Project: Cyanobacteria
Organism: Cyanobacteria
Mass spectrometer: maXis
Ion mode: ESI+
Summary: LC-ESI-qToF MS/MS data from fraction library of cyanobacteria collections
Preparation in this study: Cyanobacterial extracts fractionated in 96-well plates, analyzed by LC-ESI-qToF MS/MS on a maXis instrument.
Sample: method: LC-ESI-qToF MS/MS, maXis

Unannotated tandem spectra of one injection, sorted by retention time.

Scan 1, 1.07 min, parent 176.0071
97.9926[100.0],98.9895[16.0],101.0018[42.8],106.9987[43.4],116.0033[48.3],124.0404[8.6],136.9994[60.6],137.9981[23.5],146.0048[49.2],147.0040[15.1]

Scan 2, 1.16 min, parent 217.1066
97.9943[57.4],98.9901[21.6],106.9984[40.7],116.9988[12.2],136.9988[100.0],137.9982[37.1],146.0050[28.7],147.0028[16.3],176.0070[27.3],178.9452[21.6]

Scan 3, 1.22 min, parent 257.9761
101.9392[6.4],134.9538[48.3],135.9561[8.5],178.9440[100.0],179.0098[8.2],180.9420[12.8],181.1251[7.1],189.9572[6.7],190.0780[6.5],196.9568[9.2]

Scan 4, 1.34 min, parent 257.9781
134.9538[36.3],137.0977[7.9],151.1114[8.0],178.9433[100.0],179.9441[11.9],180.9443[15.4],189.1609[8.1],196.9556[10.3],208.0485[7.4],256.2589[8.5]

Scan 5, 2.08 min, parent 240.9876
104.0378[9.1],147.9522[8.5],160.9680[7.8],162.9727[100.0],171.9625[7.5],180.9823[15.0],214.9838[8.9],223.0929[7.3],227.0583[8.1],239.1029[8.1]

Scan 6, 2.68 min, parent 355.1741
153.0873[10.1],237.1062[18.3],265.1049[13.8],295.1112[33.3],335.1161[10.8],337.1581[16.3],353.0977[14.1],353.1489[45.8],353.1959[12.7],355.1703[100.0]

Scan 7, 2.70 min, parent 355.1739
223.0910[10.1],237.1040[7.9],265.1033[8.8],267.1313[8.0],295.1128[25.1],335.1484[10.7],337.1588[14.5],353.1569[36.1],353.1952[9.4],355.1717[100.0]

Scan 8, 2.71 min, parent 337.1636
137.0579[13.3],205.0807[16.7],219.0958[22.8],221.0729[13.1],247.0877[14.4],255.1391[14.0],285.1463[15.4],303.1556[20.8],335.1878[14.2],337.1591[100.0]

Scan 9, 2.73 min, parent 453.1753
109.0628[13.2],121.1010[14.1],193.0449[19.5],241.0990[13.6],349.1270[14.3],356.1629[14.1],408.1375[15.5],451.1505[18.6],451.2223[16.8],453.1712[100.0]

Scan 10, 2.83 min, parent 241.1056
141.0172[13.6],162.9724[10.1],164.1036[18.0],181.0690[9.4],181.0878[9.2],181.1199[12.4],203.0748[18.5],239.0975[13.6],239.1230[52.2],241.1026[100.0]

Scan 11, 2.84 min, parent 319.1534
109.1023[18.5],239.1236[23.9],240.9828[19.6],241.1023[27.0],247.1673[17.2],258.1863[19.1],275.0938[18.3],317.1359[36.5],317.2188[35.4],319.1492[100.0]

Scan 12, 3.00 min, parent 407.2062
133.0636[14.5],141.0717[15.2],231.0945[14.9],233.1134[14.8],359.1452[14.1],389.1933[17.6],390.1923[19.3],405.1850[37.8],405.2692[15.2],407.2031[100.0]

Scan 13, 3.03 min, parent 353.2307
105.0328[18.6],105.0690[9.9],143.0822[9.9],148.1098[9.3],163.0753[12.1],178.1217[100.0],319.1533[8.9],333.2060[14.9],351.2110[21.3],353.2268[83.5]

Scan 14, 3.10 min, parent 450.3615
98.0965[5.1],154.1549[6.4],182.0463[5.4],240.1942[34.5],263.1241[22.9],298.2762[6.4],317.1089[5.0],376.2835[6.1],432.3455[7.8],450.3547[100.0]

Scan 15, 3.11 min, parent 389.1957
200.1006[22.6],214.1166[18.2],285.1423[15.6],327.1937[24.4],343.1485[22.7],371.1815[14.6],372.1882[13.1],373.2008[17.0],387.1765[61.4],389.1920[100.0]

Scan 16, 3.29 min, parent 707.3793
207.0976[19.9],319.1490[11.1],363.1760[28.6],364.1776[7.0],365.1815[100.0],366.1845[19.4],367.1707[8.3],369.1634[5.3],371.1762[5.2],387.1781[7.2]

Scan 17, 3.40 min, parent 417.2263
214.1179[42.1],218.1180[7.8],228.1352[100.0],229.1406[22.3],231.1000[12.4],414.1910[8.3],414.2727[10.9],415.2061[10.8],415.2476[13.4],417.2261[18.9]

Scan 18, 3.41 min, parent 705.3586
206.1306[9.5],247.1279[12.6],319.1465[25.5],329.1666[9.9],331.1842[14.0],347.1786[14.0],363.1738[15.0],365.1903[100.0],366.1962[24.8],373.1956[20.8]

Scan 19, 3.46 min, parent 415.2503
145.1023[4.6],192.1383[6.6],193.1403[5.6],245.0795[4.5],253.1622[4.4],310.1425[4.2],351.2459[3.9],412.2445[7.3],413.2023[4.4],415.2474[100.0]

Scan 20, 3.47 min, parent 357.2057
147.1183[9.2],173.1305[11.0],206.1296[9.2],214.1210[9.9],292.1981[9.3],341.2106[9.6],342.6991[9.3],355.1831[37.8],355.2688[9.7],357.2025[100.0]

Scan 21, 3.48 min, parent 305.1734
119.0836[39.8],133.0990[34.7],157.1034[34.7],159.0801[56.0],163.0725[36.6],265.0625[33.3],285.1850[51.4],289.1773[100.0],303.1560[73.2],303.2269[45.4]

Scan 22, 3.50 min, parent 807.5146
311.2195[2.7],351.2466[10.8],352.2542[3.8],391.1727[1.7],400.2148[1.6],414.8123[1.5],415.2479[100.0],416.2519[27.4],417.2444[12.3],465.1997[1.6]

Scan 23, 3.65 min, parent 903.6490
309.1728[22.9],310.1704[12.2],327.1834[32.2],345.1915[16.8],579.3915[38.6],580.3906[11.6],597.3993[33.4],598.4061[14.2],615.4122[100.0],616.4169[35.9]

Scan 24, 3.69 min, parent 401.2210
101.0603[2.6],111.0415[3.6],129.0539[11.0],183.0984[4.8],201.1095[13.7],214.1188[100.0],217.0815[3.4],311.1425[2.8],329.1609[3.4],401.2155[16.2]

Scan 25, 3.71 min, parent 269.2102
119.0456[3.2],133.1001[1.5],192.1364[18.6],193.1394[5.0],214.1151[1.0],239.0534[1.3],259.1237[1.0],267.1219[1.2],267.1845[1.0],269.2071[100.0]

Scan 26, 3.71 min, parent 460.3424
192.1353[1.0],214.1181[22.1],215.1225[4.7],269.2075[100.0],270.2095[19.9],271.2139[2.0],280.1276[1.1],409.2724[1.1]

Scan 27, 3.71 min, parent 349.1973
129.0706[15.2],131.0828[19.0],141.0705[13.0],151.0698[15.8],169.0985[14.7],234.1174[13.6],269.2079[100.0],270.2101[21.8],331.1873[20.8],349.1938[24.6]

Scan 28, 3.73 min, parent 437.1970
119.0461[9.5],123.0782[2.8],145.0991[2.6],192.1373[43.6],193.1418[7.4],293.1181[2.4],333.2081[3.3],350.1702[2.5],367.1801[2.9],437.1920[100.0]

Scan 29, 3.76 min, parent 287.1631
95.0856[3.7],105.0663[3.9],121.1057[4.2],171.1158[5.7],227.1758[4.2],229.1209[4.1],248.1334[3.8],267.2004[4.0],271.1685[12.3],287.1606[100.0]

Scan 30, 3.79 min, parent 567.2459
155.0726[6.4],192.1381[12.6],276.1061[6.4],287.1609[59.7],288.1635[15.6],305.1687[19.2],373.2029[9.7],381.1989[7.3],434.6841[11.1],567.2394[100.0]

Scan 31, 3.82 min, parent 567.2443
150.0976[6.9],187.1049[7.6],192.1360[8.6],267.0923[6.3],287.1600[80.5],288.1613[8.7],305.1695[23.2],321.1335[6.1],373.1968[5.9],567.2390[100.0]

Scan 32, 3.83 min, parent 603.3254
192.1363[100.0],267.0881[13.4],303.1241[19.8],319.0959[23.0],321.1308[17.1],325.1789[20.9],337.1059[15.1],403.1988[13.1],415.2142[17.8],601.3333[18.2]

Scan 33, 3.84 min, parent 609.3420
119.0531[19.9],192.1354[72.8],267.0957[21.3],309.1407[36.5],325.1789[46.4],327.1549[100.0],328.1569[26.1],331.1830[32.1],339.2038[19.9],349.1766[25.4]

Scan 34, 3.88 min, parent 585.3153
121.0247[4.6],164.0793[9.3],179.0673[7.7],205.0818[11.8],219.0984[13.5],245.1134[27.0],246.1160[5.0],287.1593[21.0],305.1716[100.0],306.1735[20.0]

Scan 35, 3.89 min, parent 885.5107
209.0472[21.0],223.0623[13.3],249.0784[22.3],267.0877[13.6],285.1156[12.5],303.1257[100.0],304.1275[18.0],321.1373[78.8],339.1474[22.2],513.2467[24.9]

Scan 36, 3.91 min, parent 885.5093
183.0346[13.7],209.0464[26.2],227.0579[15.8],285.1154[10.8],303.1263[100.0],304.1288[18.1],321.1367[66.5],322.1379[19.1],339.1455[23.1],473.2199[13.0]

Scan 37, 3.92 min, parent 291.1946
133.1009[2.8],145.1021[3.9],160.1302[3.2],214.1183[100.0],215.1203[13.2],247.1738[3.1],273.1813[8.4],275.1992[3.5],289.1759[2.7],291.1912[35.9]

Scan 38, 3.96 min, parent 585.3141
147.0759[7.0],165.0499[5.6],179.0683[12.5],205.0820[46.7],245.1116[6.6],287.1587[12.7],288.1635[4.9],303.1262[5.4],305.1705[100.0],306.1732[23.0]

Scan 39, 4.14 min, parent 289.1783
105.0718[5.4],115.0545[5.1],157.1029[8.7],205.0253[5.5],213.0931[5.9],214.1186[97.6],245.1497[7.2],287.1594[100.0],287.2031[5.7],289.1745[73.9]

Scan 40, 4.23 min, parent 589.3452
135.0751[7.5],207.0967[28.1],247.1278[30.1],289.1768[21.6],290.1813[6.6],305.1389[6.9],307.1867[100.0],308.1890[16.9],323.1505[5.6],328.2246[10.8]

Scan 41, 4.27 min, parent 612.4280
229.0795[1.8],285.1456[1.9],288.2301[11.5],289.2345[4.2],307.1860[3.4],328.2234[100.0],329.1677[3.6],329.2259[23.4],330.2281[2.9],331.1855[3.9]

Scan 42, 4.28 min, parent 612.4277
207.0983[2.2],229.0795[1.8],288.2304[29.8],289.2323[5.9],307.1847[3.9],328.2235[100.0],329.1663[1.9],329.2254[20.8],330.2272[3.3],331.1849[2.2]

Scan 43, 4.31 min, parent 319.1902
157.0630[12.0],193.1613[8.1],204.1089[21.3],219.0832[8.8],221.1325[8.1],233.1131[9.8],248.0877[9.3],294.0919[11.2],299.2026[11.6],317.2072[100.0]

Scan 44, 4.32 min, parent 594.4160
208.0975[4.4],214.1175[10.5],229.0724[4.1],288.2316[7.2],289.1756[28.0],290.1799[9.2],291.1904[5.8],328.2238[100.0],329.2261[29.6],331.1876[5.2]

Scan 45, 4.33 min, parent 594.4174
214.1190[10.9],289.1756[31.4],290.1798[23.3],307.1912[12.9],310.2115[6.8],311.1649[7.2],313.1774[6.7],328.2235[100.0],329.2256[18.4],330.2280[9.2]

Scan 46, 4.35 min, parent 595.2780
214.1192[12.7],289.1758[25.6],290.1838[6.4],291.1922[9.2],307.2379[6.3],323.1447[7.5],328.2220[30.8],329.2295[9.8],403.2381[5.9],595.2705[100.0]

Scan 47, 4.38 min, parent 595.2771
214.1168[11.3],289.1757[11.4],307.1851[6.4],308.1933[3.3],311.1544[3.4],328.2224[8.0],329.2271[6.2],331.1873[5.1],403.2029[3.1],595.2713[100.0]

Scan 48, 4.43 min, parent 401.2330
214.1186[100.0],221.0793[6.9],230.1552[7.3],263.0939[6.6],265.1220[6.6],279.1706[7.9],306.1230[7.4],333.1984[6.9],383.1913[7.0],399.3008[8.7]

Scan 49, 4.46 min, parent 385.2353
119.0470[12.4],131.0874[4.7],157.9989[6.6],192.1374[100.0],193.1395[17.4],194.1423[4.8],272.1092[4.7],307.1857[7.7],383.2265[5.6],385.2314[21.6]

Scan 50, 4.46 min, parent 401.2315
177.0469[9.9],179.0544[9.7],214.1200[100.0],231.0983[13.2],232.1272[12.6],383.2186[10.6],399.2010[12.0],399.3060[9.6],399.3339[10.9],401.2284[15.7]

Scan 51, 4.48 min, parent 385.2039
119.0481[8.1],157.9961[5.8],189.9905[6.3],192.1368[100.0],193.1390[15.7],267.0830[5.5],283.0953[6.6],307.1895[8.1],383.2190[10.6],385.2009[12.9]

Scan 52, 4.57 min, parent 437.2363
199.0362[32.8],255.1040[24.2],310.1552[60.2],311.1286[100.0],351.1574[62.6],373.2332[44.1],391.1877[71.8],392.1914[21.7],419.2213[30.4],437.2325[69.0]

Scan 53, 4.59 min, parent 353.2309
128.0829[9.3],145.0662[11.1],159.1124[13.8],257.1870[10.2],292.2668[20.8],303.2288[9.9],350.1821[9.7],351.1594[15.1],351.2074[10.6],353.2294[100.0]

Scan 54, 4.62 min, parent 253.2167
109.1053[6.4],123.1148[6.6],137.0930[11.3],157.1013[6.5],173.1051[6.4],211.1114[9.0],214.1183[100.0],217.1930[11.0],229.1264[6.4],235.2113[6.4]

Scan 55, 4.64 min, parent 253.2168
121.0996[8.7],147.1126[9.5],163.1116[8.3],177.1634[12.9],183.1372[8.5],191.1774[7.0],214.1187[100.0],215.1737[9.2],237.1676[11.2],251.1944[9.2]

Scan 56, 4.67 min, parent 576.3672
105.0719[4.3],291.1887[4.7],325.2128[10.4],326.2132[7.1],383.2484[4.8],384.2166[4.7],385.2340[100.0],386.2358[16.2],387.2392[6.6],389.2376[5.3]

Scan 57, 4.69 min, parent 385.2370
119.0474[11.6],157.0977[5.1],192.1373[88.7],193.1383[12.3],307.1876[9.2],309.2012[7.8],310.2022[5.8],325.2139[7.7],383.2130[16.4],385.2327[100.0]

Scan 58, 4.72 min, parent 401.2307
129.0715[8.6],181.0208[8.7],195.0662[8.7],211.0681[9.7],214.1182[100.0],245.1853[9.4],306.1715[9.2],383.2144[9.4],383.2495[12.0],401.2331[19.6]

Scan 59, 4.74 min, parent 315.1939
131.0805[9.1],143.0847[9.3],171.1156[9.5],187.1099[12.7],235.0945[8.6],239.0936[14.6],257.1075[9.5],290.0018[10.2],313.1783[29.6],315.1906[100.0]

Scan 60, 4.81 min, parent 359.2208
109.1016[8.6],155.0837[9.2],171.1148[15.0],187.1192[8.7],211.0605[9.0],234.1428[9.8],280.1423[9.3],339.1050[9.0],357.2021[49.4],359.2184[100.0]

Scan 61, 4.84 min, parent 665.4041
227.1017[14.0],229.0761[20.3],267.1303[12.6],268.1411[18.8],333.2029[21.2],355.1831[100.0],356.1877[35.2],357.2007[38.7],358.1964[23.0],377.2332[16.0]

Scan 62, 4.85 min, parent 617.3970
149.0912[6.5],207.0991[10.6],246.1574[27.8],287.1603[14.1],309.2018[56.3],310.2034[13.3],315.1915[8.4],331.1848[10.2],333.2021[100.0],334.2038[21.6]

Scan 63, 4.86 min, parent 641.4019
205.1179[2.5],206.1261[3.1],207.0968[9.0],246.1571[16.5],287.1587[9.7],315.1923[5.4],331.1840[5.2],333.2025[100.0],334.2056[17.6],355.1844[5.6]

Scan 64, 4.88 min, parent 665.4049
151.1040[6.3],227.1013[9.1],229.0780[12.4],268.1382[20.8],333.2000[13.8],355.1846[100.0],356.1851[21.2],357.2008[23.7],358.2657[6.7],359.2202[7.4]

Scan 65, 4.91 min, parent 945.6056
211.0615[25.7],223.0627[15.6],229.0740[14.6],291.1239[27.4],307.1555[27.0],331.1554[100.0],332.1573[21.8],349.1644[66.9],503.2632[19.8],635.3836[19.7]

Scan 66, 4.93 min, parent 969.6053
251.0913[18.7],291.1246[23.2],331.1557[100.0],332.1600[21.9],349.1662[82.9],350.1685[20.5],355.1827[21.0],367.1792[19.5],503.2614[13.6],641.3672[14.3]

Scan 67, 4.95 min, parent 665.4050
229.0781[12.5],229.1189[16.8],270.1570[18.6],333.2052[11.2],337.1717[24.3],354.2392[8.5],355.1830[73.3],357.2021[100.0],358.2026[14.8],359.2170[18.0]

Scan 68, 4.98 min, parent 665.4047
207.0975[10.8],229.0789[18.5],311.1586[15.8],333.2003[29.2],337.1721[27.1],355.1840[59.8],356.1872[19.7],357.2028[100.0],358.2078[17.9],359.2170[17.1]

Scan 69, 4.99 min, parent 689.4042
251.0988[41.8],333.2033[19.9],354.2458[25.1],355.1919[17.8],357.1996[31.9],359.2164[21.7],375.2120[29.4],379.1835[100.0],380.1884[23.9],687.3778[17.7]

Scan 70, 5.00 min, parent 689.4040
251.1005[20.0],292.1421[7.2],309.1435[7.5],337.1708[6.6],354.2378[12.4],355.1848[6.5],357.2021[24.9],375.2154[9.6],379.1851[100.0],380.1855[17.5]

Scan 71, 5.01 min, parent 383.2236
119.0474[17.5],149.0610[11.4],192.1362[90.5],193.1409[9.3],222.1164[11.1],291.1870[11.5],309.2036[14.7],381.2033[12.6],381.2557[15.5],383.2194[100.0]

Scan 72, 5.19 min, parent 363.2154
131.0835[4.7],181.0504[3.5],182.8844[3.8],200.1728[3.4],291.9748[3.4],299.1983[4.8],353.0641[3.4],361.1681[3.7],361.2325[19.6],363.2129[100.0]

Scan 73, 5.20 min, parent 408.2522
157.1016[9.6],214.1174[100.0],215.1248[12.8],280.1584[7.8],282.1182[9.5],284.1664[9.0],321.2041[9.2],333.1948[15.6],388.2343[7.8],408.2489[7.7]

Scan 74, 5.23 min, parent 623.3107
193.0840[11.2],271.1295[10.6],291.1924[21.4],315.1880[11.7],323.1992[14.9],339.1989[10.0],357.2044[29.3],454.2076[10.0],621.3934[10.3],623.3017[100.0]

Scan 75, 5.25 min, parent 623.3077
155.0864[5.0],189.0873[6.8],271.1323[7.4],291.1895[8.0],315.1917[7.5],339.1898[5.4],340.2021[5.6],357.2004[27.3],358.2039[19.6],623.3011[100.0]

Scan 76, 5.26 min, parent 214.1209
97.9699[7.6],119.0837[8.2],122.0691[10.7],141.0742[10.3],171.0871[10.3],173.0403[8.8],178.0795[8.8],181.1015[10.9],205.0939[10.3],214.1203[100.0]

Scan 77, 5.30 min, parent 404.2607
147.1185[5.0],164.0868[5.6],165.0238[5.3],181.1040[4.9],214.1182[100.0],215.1197[18.3],283.1320[5.1],297.1840[5.5],362.1987[6.8],404.2564[15.3]

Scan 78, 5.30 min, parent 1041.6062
235.0621[38.4],275.0950[60.8],355.1555[100.0],356.1591[21.2],373.1640[51.7],374.1712[30.0],377.1414[18.3],379.1812[28.8],391.1822[22.6],689.3651[22.3]

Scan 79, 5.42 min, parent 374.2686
247.0691[18.9],247.1862[24.5],273.2041[34.7],274.2013[15.2],290.2067[14.8],293.2068[100.0],294.2106[85.3],295.2127[20.4],356.2499[27.1],374.2657[32.3]

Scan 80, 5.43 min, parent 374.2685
195.0308[24.9],247.1889[22.6],273.2029[58.7],276.1868[15.8],288.1888[16.2],293.2080[100.0],293.2658[16.4],294.2080[90.2],295.2126[31.5],374.2679[50.3]

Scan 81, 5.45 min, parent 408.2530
214.1175[100.0],215.1211[28.5],241.1424[21.6],267.1577[23.2],284.1634[17.4],322.1768[34.3],348.1904[68.8],390.2386[17.4],405.2639[16.1],408.2491[79.9]

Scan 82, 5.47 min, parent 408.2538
198.0848[24.3],214.1175[100.0],215.1220[42.4],267.1558[38.8],308.1616[34.8],348.1914[53.7],390.2409[21.9],405.2591[39.7],406.2601[32.5],408.2481[85.3]

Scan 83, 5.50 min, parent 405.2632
214.1185[73.8],215.1207[19.1],267.1570[19.2],280.1628[4.9],282.1458[8.9],308.1606[12.5],348.1911[17.1],390.2357[7.9],403.2460[6.6],405.2591[100.0]

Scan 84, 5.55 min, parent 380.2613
122.0953[7.7],155.0961[7.1],159.1125[12.4],192.1373[52.7],213.1233[8.8],271.1539[8.8],339.1784[8.1],361.1769[7.4],363.1346[7.2],380.2578[100.0]

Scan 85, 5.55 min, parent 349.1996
119.0821[11.5],122.0954[19.2],147.1145[11.8],187.1452[9.6],189.1630[22.5],194.9745[8.7],231.1699[10.6],248.1593[9.5],318.2691[13.0],349.1976[100.0]

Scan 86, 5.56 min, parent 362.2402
166.0711[17.6],191.0921[20.2],195.1052[18.6],239.0934[19.9],241.0640[18.0],302.9968[19.9],325.7263[19.6],360.2215[24.7],360.2865[36.2],362.2376[100.0]

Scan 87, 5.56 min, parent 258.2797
105.0665[15.8],140.1465[11.3],155.1386[26.7],180.9646[12.4],211.2042[100.0],212.2110[16.7],215.1216[28.7],221.1975[16.2],239.2000[40.9],240.2038[27.1]

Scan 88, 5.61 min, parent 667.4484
206.1270[17.3],309.1736[9.5],327.1877[6.6],335.2167[32.3],336.2387[24.1],339.2484[20.7],349.1969[100.0],350.2001[25.1],351.2007[9.2],357.2019[13.7]

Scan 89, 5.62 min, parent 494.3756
309.1695[7.6],309.2230[6.5],318.2286[13.5],318.7284[11.6],327.2355[8.2],327.7292[5.4],336.2393[100.0],336.7411[33.9],337.2438[15.9],356.7493[5.5]

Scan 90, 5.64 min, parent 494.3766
169.1036[4.5],309.1735[9.2],318.2305[14.4],327.1833[7.0],327.2341[16.0],327.7345[6.1],336.2401[100.0],336.7419[35.0],337.2420[14.2],355.1614[4.5]

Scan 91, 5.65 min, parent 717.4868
309.1727[24.0],310.1755[7.1],327.1853[17.0],339.2492[20.6],340.2542[7.3],383.2027[6.6],401.2202[100.0],402.2230[40.0],403.2325[17.4],419.2341[7.2]

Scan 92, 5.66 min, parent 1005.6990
173.0175[36.1],309.1736[85.1],327.1820[42.0],355.1572[77.7],379.1836[76.0],625.3756[40.2],689.4277[100.0],690.4324[61.9],691.4219[36.3],695.4499[41.6]

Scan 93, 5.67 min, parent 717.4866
173.0163[7.1],309.1716[17.1],310.1804[10.0],327.1847[17.4],339.2460[29.7],379.1803[6.9],383.2092[7.6],401.2204[100.0],402.2228[20.5],403.2413[10.8]

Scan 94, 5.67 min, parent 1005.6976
173.0172[31.6],309.1718[72.7],327.1825[55.3],355.1554[27.4],379.1824[43.2],567.3573[34.1],568.3524[27.5],625.3694[38.0],689.4268[100.0],691.4265[27.3]

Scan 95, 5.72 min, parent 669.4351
207.0988[13.7],229.0764[14.9],317.2042[20.1],335.2152[48.8],339.1910[23.9],341.2064[13.7],357.2019[100.0],358.2062[28.1],359.2147[64.2],360.2219[13.6]

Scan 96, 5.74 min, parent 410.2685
207.0968[37.1],268.1308[77.2],269.1350[22.2],309.2035[82.6],310.2045[27.8],317.2052[44.4],333.1734[21.4],335.2187[100.0],336.2210[26.1],410.2629[41.9]

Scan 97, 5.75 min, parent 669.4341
193.0827[21.8],217.0772[22.4],229.0787[39.0],273.1438[26.3],335.2189[54.2],339.1897[34.9],357.1985[100.0],358.2074[34.4],359.2189[76.9],360.2218[23.1]

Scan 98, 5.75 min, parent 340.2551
105.0806[35.8],153.0672[32.1],171.1126[40.7],185.1333[31.5],235.1187[46.9],239.1214[32.7],289.1924[38.3],325.2146[100.0],333.1684[40.1],338.2534[38.3]

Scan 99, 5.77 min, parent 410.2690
185.0798[25.6],207.0961[33.3],268.1305[62.5],309.2058[100.0],310.2063[58.4],318.2164[19.2],335.2151[46.4],336.2200[23.8],407.3121[19.0],410.2630[48.0]

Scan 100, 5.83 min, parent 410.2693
185.0779[17.8],269.1715[19.6],298.1747[19.5],310.1769[14.6],350.2073[100.0],351.2081[10.8],368.2630[11.2],392.2545[43.4],393.2601[21.4],410.2653[85.4]
